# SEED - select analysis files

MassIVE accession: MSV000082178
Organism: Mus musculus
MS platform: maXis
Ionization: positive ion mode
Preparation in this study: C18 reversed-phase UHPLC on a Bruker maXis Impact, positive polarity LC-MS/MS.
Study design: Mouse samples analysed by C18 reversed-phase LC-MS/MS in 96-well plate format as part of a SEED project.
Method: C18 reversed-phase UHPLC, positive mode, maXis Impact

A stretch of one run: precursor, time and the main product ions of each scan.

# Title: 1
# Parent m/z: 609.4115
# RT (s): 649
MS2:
(107.9680;5),
(158.9644;7),
(175.1318;5),
(409.2696;5),
(438.3042;5),
(447.2991;5),
(505.3423;7),
(609.4171;100)
//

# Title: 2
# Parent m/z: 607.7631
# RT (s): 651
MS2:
(389.2495;83),
(505.3393;68),
(563.3702;65),
(604.4126;100),
(605.3798;73)
//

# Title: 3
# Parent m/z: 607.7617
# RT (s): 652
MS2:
(87.0423;56),
(107.9658;49),
(158.9651;100),
(175.1334;71),
(371.2396;40),
(409.2645;46),
(438.2896;65),
(447.2892;60),
(496.3367;56),
(505.3344;42),
(564.3761;47),
(604.4150;40),
(605.3920;40),
(605.4272;47)
//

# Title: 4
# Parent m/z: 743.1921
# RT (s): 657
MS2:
(87.0456;39),
(117.0898;72),
(157.1228;53),
(175.1316;54),
(200.1227;35),
(233.1711;56),
(313.1901;40),
(380.2441;64),
(389.2512;57),
(409.2676;78),
(467.3091;85),
(496.3290;44),
(505.3319;100),
(525.8535;37),
(563.3732;71),
(583.3910;36),
(621.4169;57),
(679.4570;51)
//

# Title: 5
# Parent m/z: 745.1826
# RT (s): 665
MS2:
(99.0803;5),
(117.0916;10),
(157.1051;6),
(186.1229;5),
(380.2474;6),
(389.2521;5),
(409.2723;6),
(438.2848;8),
(438.7933;7),
(447.2924;8),
(467.3050;7),
(496.3284;7),
(505.3342;8),
(525.3560;5),
(525.8563;5),
(679.4647;7),
(737.4908;8),
(745.1816;100)
//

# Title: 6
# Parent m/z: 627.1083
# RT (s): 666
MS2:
(90.9765;55),
(117.0895;67),
(157.0995;49),
(158.9637;100),
(226.9516;97),
(284.8049;38),
(351.2231;54),
(380.2501;78),
(389.2453;72),
(429.2742;41),
(438.2976;67),
(447.2984;49),
(467.3161;56),
(505.3329;59),
(563.3696;44),
(612.4133;53),
(621.4130;42),
(624.0326;39)
//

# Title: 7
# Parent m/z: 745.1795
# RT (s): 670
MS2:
(117.0897;6),
(233.1743;7),
(380.2374;5),
(389.2515;5),
(409.2636;7),
(409.7744;5),
(438.2901;7),
(438.7952;4),
(447.2945;8),
(467.3109;8),
(496.3290;8),
(505.3292;6),
(525.8577;6),
(554.3729;7),
(621.4203;5),
(679.4622;7),
(737.5006;6),
(745.1809;100)
//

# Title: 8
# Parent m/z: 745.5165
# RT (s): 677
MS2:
(87.0450;7),
(117.0903;7),
(175.1310;7),
(186.1242;9),
(313.1984;7),
(351.2213;6),
(380.2475;8),
(409.2663;15),
(438.2883;12),
(447.2914;8),
(467.3093;12),
(496.3323;13),
(505.3327;6),
(525.3549;9),
(583.3927;7),
(621.4134;7),
(737.4964;11),
(745.5160;100)
//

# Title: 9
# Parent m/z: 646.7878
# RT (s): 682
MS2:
(117.0895;100),
(157.1194;42),
(158.9636;85),
(162.9939;38),
(175.0331;47),
(175.1320;53),
(226.9468;46),
(389.2534;74),
(409.2656;58),
(409.7697;57),
(438.2858;80),
(447.2905;86),
(496.3354;50),
(505.3289;67),
(563.3734;87),
(603.3975;40),
(621.4178;66),
(641.4408;41)
//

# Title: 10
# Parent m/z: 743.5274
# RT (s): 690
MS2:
(99.0821;65),
(117.0882;100),
(158.9653;60),
(175.1332;70),
(233.1739;66),
(371.2430;61),
(389.2467;50),
(409.2659;70),
(438.2887;89),
(447.3004;59),
(467.3017;51),
(496.3393;51),
(525.3527;59),
(554.3748;55),
(554.8920;46),
(563.3718;45),
(679.4534;58),
(737.4983;71)
//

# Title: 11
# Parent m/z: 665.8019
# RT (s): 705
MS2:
(90.9763;22),
(117.0914;34),
(158.9628;65),
(186.1246;21),
(226.9516;100),
(313.1964;20),
(389.2516;49),
(409.2712;16),
(438.2935;19),
(447.2921;42),
(487.3254;17),
(495.2725;19),
(496.3292;19),
(505.3360;26),
(506.3374;18),
(525.3497;21),
(563.3759;25),
(621.4172;27)
//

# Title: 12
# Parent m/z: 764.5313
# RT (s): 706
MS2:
(101.0707;5),
(157.1022;5),
(186.1293;6),
(226.9495;21),
(313.1998;5),
(380.2448;6),
(389.2513;5),
(409.2706;10),
(438.2894;11),
(447.2866;6),
(467.3071;8),
(496.3285;6),
(505.3349;7),
(525.3516;10),
(621.4183;6),
(737.5009;6),
(745.1851;5),
(764.5291;100)
//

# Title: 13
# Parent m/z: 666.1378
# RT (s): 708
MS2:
(87.0451;16),
(90.9767;19),
(117.0906;28),
(157.1015;15),
(158.9624;54),
(175.1304;25),
(226.9512;100),
(313.1990;15),
(380.2429;19),
(389.2543;19),
(409.2685;17),
(438.2887;23),
(447.2943;40),
(467.3098;23),
(496.3351;32),
(505.3327;25),
(563.3755;16),
(621.4238;20)
//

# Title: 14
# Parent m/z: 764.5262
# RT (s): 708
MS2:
(99.0794;5),
(117.0904;5),
(158.9645;5),
(226.9517;15),
(389.2478;5),
(438.2864;9),
(438.7954;6),
(447.2907;5),
(496.3317;6),
(505.3300;5),
(525.3513;5),
(554.3789;8),
(563.3800;5),
(583.3889;5),
(641.4348;5),
(679.4623;7),
(737.4966;7),
(764.5269;100)
//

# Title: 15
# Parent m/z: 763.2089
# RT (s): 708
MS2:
(101.0687;24),
(117.0903;28),
(158.9639;43),
(186.1231;32),
(226.9497;100),
(233.1750;31),
(389.2467;32),
(409.2727;44),
(438.2885;82),
(447.2973;59),
(467.3130;46),
(496.3282;39),
(505.3369;27),
(554.3674;30),
(621.4190;33),
(641.4302;24),
(679.4628;31),
(737.5021;47)
//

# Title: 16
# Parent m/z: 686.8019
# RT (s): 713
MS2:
(87.0443;8),
(117.0923;6),
(158.9638;11),
(175.1351;6),
(200.1223;7),
(216.9191;5),
(226.9505;8),
(233.1794;5),
(243.9385;7),
(409.2699;5),
(438.2870;5),
(667.4559;9),
(667.8051;10),
(668.1310;6),
(671.1148;5),
(679.4641;5),
(686.7950;100)
//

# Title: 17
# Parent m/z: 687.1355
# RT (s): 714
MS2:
(87.0451;12),
(117.0904;7),
(158.9668;11),
(162.9979;5),
(226.9505;11),
(447.2886;5),
(467.3040;5),
(505.3322;7),
(667.4583;15),
(667.7500;5),
(667.7951;9),
(668.1248;10),
(668.4589;6),
(670.7859;5),
(671.1204;6),
(679.4539;5),
(685.4324;10),
(687.1365;100)
//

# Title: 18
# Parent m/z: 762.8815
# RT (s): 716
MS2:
(117.0893;43),
(158.9639;42),
(175.1317;37),
(226.9503;100),
(233.1720;35),
(380.2465;39),
(389.2482;40),
(409.2654;55),
(438.2878;37),
(447.2910;48),
(467.3098;47),
(496.3318;54),
(505.3305;34),
(554.3779;33),
(563.3788;48),
(621.4128;31),
(679.4597;29),
(737.5018;35)
//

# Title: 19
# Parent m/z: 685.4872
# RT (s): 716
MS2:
(87.0443;100),
(90.9748;27),
(117.0902;42),
(158.9676;48),
(226.9493;37),
(417.2460;26),
(438.7921;28),
(447.2958;50),
(496.3254;31),
(505.3408;29),
(525.3455;26),
(563.3748;25),
(621.4260;36),
(667.4496;31),
(667.7957;50),
(679.4587;40),
(683.4479;30),
(683.9236;26)
//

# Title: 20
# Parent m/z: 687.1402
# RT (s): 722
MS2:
(117.0890;4),
(158.9625;4),
(175.1307;4),
(226.9508;3),
(243.9398;3),
(313.1934;3),
(389.2507;4),
(409.2654;5),
(438.2907;5),
(447.2900;8),
(467.3141;3),
(467.8146;3),
(496.3321;7),
(505.3302;4),
(563.3718;4),
(621.4134;3),
(679.4653;5),
(687.1382;100)
//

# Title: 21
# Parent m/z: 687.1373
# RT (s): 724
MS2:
(117.0889;5),
(158.9636;3),
(226.9478;3),
(380.2481;3),
(389.2509;7),
(409.7642;3),
(438.2862;5),
(447.2902;6),
(467.3166;5),
(467.8138;4),
(496.3318;3),
(505.3380;7),
(525.3485;4),
(563.3805;3),
(621.4226;3),
(679.4600;5),
(685.4445;3),
(687.1381;100)
//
